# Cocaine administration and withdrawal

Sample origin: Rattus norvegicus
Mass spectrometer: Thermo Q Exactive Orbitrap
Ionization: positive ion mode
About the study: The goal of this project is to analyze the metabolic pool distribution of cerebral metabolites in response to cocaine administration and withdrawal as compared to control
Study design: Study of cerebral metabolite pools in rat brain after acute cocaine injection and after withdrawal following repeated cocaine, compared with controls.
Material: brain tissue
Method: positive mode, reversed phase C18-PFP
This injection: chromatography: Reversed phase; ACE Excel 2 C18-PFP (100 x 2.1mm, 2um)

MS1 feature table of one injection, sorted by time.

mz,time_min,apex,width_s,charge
887.1,2.94,6.2e4,2,1
973.8,2.94,5.8e4,5,-
210.0,2.94,5.6e4,7,-
745.6,2.94,5.5e4,3,-
605.3,2.94,5.4e4,7,-
615.3,2.94,5.3e4,6,-
902.1,2.94,5.3e4,2,-
967.2,2.94,5.1e4,4,-
233.2,2.94,5.1e4,4,-
677.1,2.94,4.3e4,3,-
608.3,2.94,4.2e4,2,-
742.0,2.94,4.0e4,4,-
890.2,2.94,4.0e4,2,1
881.4,2.94,3.9e4,3,-
618.7,2.94,3.6e4,3,-
718.4,2.94,3.4e4,4,-
249.8,2.94,3.4e4,2,-
733.3,2.94,3.3e4,3,-
956.8,2.94,3.2e4,4,-
639.3,2.95,1.1e5,4,-
817.1,2.95,1.1e5,4,-
640.0,2.95,8.6e4,2,-
602.1,2.95,8.5e4,5,-
806.4,2.95,7.5e4,3,-
664.0,2.95,7.2e4,2,-
610.6,2.95,6.3e4,2,-
491.2,2.95,6.0e4,2,-
843.6,2.95,4.7e4,3,-
690.7,2.95,3.9e4,3,-
628.8,2.95,3.8e4,2,-
623.7,2.95,3.4e4,2,-
773.5,2.95,3.4e4,4,-
826.6,2.95,2.6e4,3,-
814.1,2.95,1.1e5,4,-
816.1,2.95,1.0e5,2,-
566.4,2.95,4.0e4,2,-
941.0,2.95,3.5e4,4,-
830.1,2.95,3.5e4,4,-
886.2,2.95,3.0e4,4,-
698.8,2.95,2.6e4,7,-
